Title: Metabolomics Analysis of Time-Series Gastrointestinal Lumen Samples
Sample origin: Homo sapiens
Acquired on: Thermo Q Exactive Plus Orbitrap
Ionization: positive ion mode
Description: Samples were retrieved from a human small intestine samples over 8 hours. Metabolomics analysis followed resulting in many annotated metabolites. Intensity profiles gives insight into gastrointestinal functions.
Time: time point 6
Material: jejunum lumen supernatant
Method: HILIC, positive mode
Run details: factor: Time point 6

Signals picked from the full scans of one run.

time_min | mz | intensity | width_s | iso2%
6.38 | 510.2816 | 1.7e5 | 10 | -
6.39 | 547.3062 | 1.7e6 | 3 | -
6.39 | 60.0447 | 1.0e6 | 12 | -
6.39 | 263.0769 | 9.2e5 | 6 | -
6.39 | 449.3379 | 3.6e5 | 3 | -
6.39 | 450.3226 | 2.2e5 | 2 | -
6.39 | 382.2012 | 2.1e5 | 10 | -
6.39 | 337.1435 | 1.9e5 | 8 | -
6.40 | 116.0821 | 1.1e6 | 2 | -
6.40 | 330.2395 | 8.0e5 | 3 | -
6.40 | 509.3598 | 6.7e5 | 2 | -
6.40 | 454.2937 | 4.5e5 | 3 | -
6.40 | 481.3285 | 3.5e5 | 3 | 21
6.40 | 530.2796 | 3.4e5 | 3 | -
6.40 | 477.3698 | 2.2e5 | 2 | -
6.40 | 512.3460 | 2.2e5 | 2 | -
6.40 | 446.2909 | 2.1e5 | 2 | -
6.40 | 75.1000 | 2.0e5 | 6 | -
6.40 | 456.2813 | 1.7e5 | 1 | -
6.40 | 546.3301 | 6.6e5 | 3 | -
6.40 | 388.2926 | 1.9e5 | 6 | -
6.40 | 412.2103 | 1.9e5 | 3 | -
6.40 | 375.2976 | 1.7e5 | 2 | -
6.41 | 103.9558 | 2.0e5 | 10 | -
6.41 | 427.2925 | 2.0e5 | 4 | -
6.41 | 462.2344 | 2.0e5 | 2 | -
6.42 | 308.1348 | 6.7e5 | 6 | -
6.43 | 137.0461 | 1.2e6 | 3 | -
6.43 | 269.0887 | 6.2e5 | 3 | -
6.43 | 291.0708 | 2.3e5 | 3 | -
6.43 | 314.1467 | 1.8e5 | 3 | -
6.43 | 89.0792 | 1.6e5 | 55 | -
6.44 | 83.0606 | 1.6e6 | 9 | -
6.44 | 111.0919 | 1.1e6 | 8 | -
6.44 | 102.1280 | 8.6e5 | 10 | -
6.44 | 60.0560 | 4.8e5 | 3 | -
6.44 | 759.2884 | 2.4e5 | 3 | -
6.44 | 519.3112 | 1.6e5 | 2 | -
6.45 | 214.1505 | 3.5e5 | 5 | -
6.45 | 521.0938 | 3.4e5 | 3 | -
6.45 | 326.1468 | 2.2e5 | 3 | -
6.45 | 122.0967 | 1.9e6 | 8 | -
6.46 | 60.0447 | 7.2e5 | 8 | -
6.46 | 79.0214 | 2.6e5 | 33 | -
6.46 | 263.1432 | 1.9e5 | 3 | -
6.46 | 464.2842 | 3.1e5 | 2 | -
6.47 | 597.2891 | 8.1e5 | 2 | -
6.47 | 482.2948 | 1.8e5 | 3 | -
6.48 | 431.3852 | 3.8e5 | 31 | -
6.48 | 214.0711 | 2.8e5 | 26 | -
6.48 | 207.1389 | 1.6e5 | 2 | -
6.48 | 399.1274 | 1.8e5 | 2 | -
6.50 | 214.0676 | 2.1e5 | 3 | -
6.50 | 261.0954 | 1.8e5 | 3 | -
6.50 | 214.0343 | 5.7e5 | 2 | -
6.51 | 200.1926 | 1.9e5 | 3 | -
6.51 | 218.1395 | 1.7e5 | 3 | -
6.52 | 100.1123 | 2.1e5 | 9 | -
6.52 | 88.1123 | 6.5e5 | 5 | -
6.53 | 146.1180 | 2.4e5 | 2 | -
6.53 | 320.1250 | 2.3e5 | 3 | -
6.53 | 103.9558 | 1.8e5 | 21 | -
6.54 | 77.0387 | 1.8e6 | 15 | -
6.54 | 214.1516 | 2.5e5 | 2 | -
6.54 | 192.1389 | 1.7e5 | 51 | -
6.55 | 118.0865 | 1.7e6 | 4 | -
6.55 | 475.1935 | 4.4e5 | 2 | -
6.55 | 480.1490 | 4.0e5 | 2 | -
6.55 | 72.0810 | 3.3e5 | 18 | -
6.55 | 464.1927 | 2.6e5 | 2 | -
6.55 | 60.0641 | 2.3e5 | 11 | -
6.55 | 198.1774 | 2.2e5 | 9 | -
6.55 | 496.1226 | 1.6e5 | 2 | -
6.55 | 122.0967 | 1.7e6 | 5 | -
6.55 | 526.3155 | 9.4e5 | 2 | -
6.55 | 212.0926 | 6.6e5 | 3 | -
6.55 | 570.3416 | 2.9e5 | 2 | -
6.55 | 548.2975 | 1.8e5 | 2 | -
6.55 | 362.1458 | 1.6e5 | 3 | -
6.56 | 102.1280 | 8.3e5 | 8 | -
6.56 | 80.0496 | 2.0e5 | 5 | -
6.56 | 336.1387 | 1.6e5 | 3 | -
6.57 | 77.0386 | 1.6e6 | 3 | -
6.57 | 115.1233 | 4.0e5 | 15 | -
6.58 | 261.0914 | 2.0e5 | 3 | -
6.58 | 328.2241 | 1.9e5 | 10 | -
6.58 | 111.0920 | 1.6e6 | 2 | -
6.58 | 101.0793 | 4.8e5 | 8 | -
6.58 | 114.0916 | 3.9e5 | 19 | -
6.58 | 400.0919 | 3.0e5 | 2 | -
6.59 | 214.0316 | 6.7e5 | 8 | -
6.59 | 88.1123 | 6.4e5 | 2 | -
6.59 | 304.1667 | 3.1e5 | 2 | -
6.60 | 317.0854 | 2.1e5 | 4 | -
6.60 | 214.1022 | 1.0e6 | 2 | -
6.61 | 83.0606 | 1.4e6 | 4 | -
6.61 | 584.3449 | 3.5e5 | 2 | -
6.61 | 106.0865 | 1.5e5 | 10 | -
6.62 | 83.0606 | 1.3e6 | 2 | -
6.62 | 198.1774 | 2.1e5 | 7 | -
6.62 | 391.2852 | 1.7e5 | 42 | -
6.62 | 164.1286 | 1.9e5 | 4 | -
6.63 | 258.1097 | 1.7e5 | 2 | -
6.64 | 214.1466 | 6.1e5 | 3 | -
6.64 | 72.0810 | 3.4e5 | 2 | -
6.64 | 601.3365 | 2.7e5 | 2 | -
6.64 | 583.3259 | 2.3e5 | 2 | -
6.64 | 142.0041 | 2.1e5 | 17 | -
6.64 | 88.1123 | 6.5e5 | 5 | -
6.64 | 115.1233 | 4.3e5 | 5 | -
6.65 | 144.9825 | 1.3e6 | 5 | -
6.65 | 226.2174 | 1.5e5 | 56 | -
6.65 | 581.3101 | 2.2e5 | 2 | -
6.66 | 252.0346 | 7.8e5 | 3 | -
6.66 | 145.1339 | 3.0e5 | 2 | -
6.66 | 599.3207 | 2.0e5 | 2 | -
6.67 | 60.0447 | 6.3e5 | 4 | -
6.67 | 83.0606 | 1.2e6 | 7 | -
6.67 | 274.0166 | 4.0e5 | 4 | -
6.68 | 214.0855 | 2.2e6 | 3 | -
6.69 | 464.1927 | 2.1e6 | 3 | 5
6.69 | 139.1233 | 1.2e6 | 20 | -
6.69 | 597.3053 | 4.2e5 | 2 | -
6.69 | 579.2946 | 3.6e5 | 2 | -
6.69 | 619.2871 | 1.8e5 | 2 | -
6.69 | 573.3049 | 1.1e6 | 2 | -
6.69 | 555.2944 | 9.5e5 | 2 | -
6.69 | 248.1610 | 1.9e5 | 3 | -
6.70 | 150.1129 | 1.8e6 | 3 | -
6.70 | 595.2873 | 3.8e5 | 2 | -
6.70 | 618.3635 | 1.7e5 | 2 | -
6.71 | 75.0999 | 4.8e5 | 4 | -
6.71 | 163.1333 | 9.7e5 | 25 | -
6.71 | 60.0447 | 5.7e5 | 8 | -
6.71 | 115.1233 | 4.7e5 | 4 | -
6.71 | 114.0916 | 4.5e5 | 13 | -
6.71 | 449.1642 | 3.1e5 | 3 | -
6.71 | 100.1123 | 2.6e5 | 13 | -
6.71 | 406.1143 | 2.3e5 | 2 | -
6.71 | 316.2238 | 2.2e5 | 3 | -
6.71 | 444.2087 | 1.8e5 | 3 | -
6.72 | 88.1123 | 5.3e5 | 2 | -
6.73 | 214.1452 | 5.3e5 | 2 | -
6.73 | 380.2190 | 1.6e5 | 2 | -
6.74 | 438.2610 | 1.6e6 | 2 | -
6.74 | 102.1280 | 9.2e5 | 6 | -
6.74 | 214.0303 | 5.0e5 | 4 | -
6.74 | 214.1092 | 2.1e5 | 46 | -
6.75 | 214.1022 | 1.0e6 | 26 | -
6.75 | 230.1870 | 6.7e5 | 3 | -
6.75 | 254.1618 | 8.5e5 | 2 | -
6.75 | 88.1123 | 6.4e5 | 8 | -
6.76 | 261.0589 | 1.3e6 | 5 | -
6.76 | 144.9825 | 1.1e6 | 7 | -
6.76 | 118.0655 | 2.2e6 | 1 | -
6.76 | 214.1481 | 5.8e5 | 8 | -
6.77 | 83.0606 | 1.0e6 | 3 | -
6.77 | 496.3279 | 2.8e5 | 2 | -
6.77 | 277.0328 | 1.8e5 | 5 | -
6.77 | 499.1281 | 2.0e5 | 3 | -
6.78 | 102.1280 | 9.8e5 | 3 | -
6.78 | 369.1165 | 3.4e5 | 2 | -
6.79 | 113.1077 | 1.7e6 | 2 | -
6.79 | 259.1482 | 8.5e5 | 28 | -
6.79 | 214.0342 | 6.2e5 | 4 | -
6.79 | 265.1554 | 3.8e5 | 3 | -
6.79 | 146.1656 | 2.6e5 | 6 | -
6.79 | 105.0450 | 2.5e5 | 37 | -
6.80 | 450.1771 | 3.9e5 | 2 | -
6.80 | 160.1813 | 1.8e5 | 8 | -
6.80 | 214.0676 | 1.6e5 | 5 | -
6.80 | 231.1710 | 1.8e6 | 3 | -
6.80 | 253.1529 | 2.0e5 | 3 | -
6.80 | 331.0646 | 2.0e5 | 8 | -
6.81 | 83.0606 | 8.4e5 | 5 | -
6.81 | 72.0810 | 5.1e5 | 10 | -
6.81 | 117.1389 | 1.8e5 | 8 | -
6.82 | 118.0654 | 2.3e6 | 4 | -
6.82 | 77.0386 | 1.6e6 | 2 | -
6.82 | 115.1233 | 6.3e5 | 6 | -
6.84 | 113.1076 | 1.9e6 | 11 | -
6.84 | 102.1280 | 1.1e6 | 4 | -
6.84 | 370.0814 | 2.4e5 | 3 | -
6.84 | 166.1079 | 8.0e5 | 7 | -
6.84 | 116.1073 | 4.0e5 | 14 | -
6.84 | 511.3754 | 3.0e5 | 2 | -
6.84 | 198.1773 | 2.0e5 | 4 | -
6.84 | 214.0370 | 2.0e5 | 3 | -
6.84 | 382.2016 | 1.8e5 | 2 | -
6.84 | 383.4004 | 1.7e5 | 2 | -
6.84 | 380.2189 | 1.6e5 | 2 | -
6.85 | 284.1348 | 1.9e6 | 2 | -
6.85 | 113.1076 | 1.8e6 | 4 | -
6.85 | 256.1034 | 1.5e6 | 3 | -
6.85 | 354.1402 | 8.6e5 | 2 | -
6.85 | 80.9480 | 3.1e5 | 3 | -
6.85 | 513.3004 | 2.8e5 | 2 | -
6.85 | 399.1773 | 2.4e5 | 2 | -
6.85 | 279.0720 | 1.8e5 | 2 | -
6.85 | 122.0814 | 1.6e5 | 3 | -
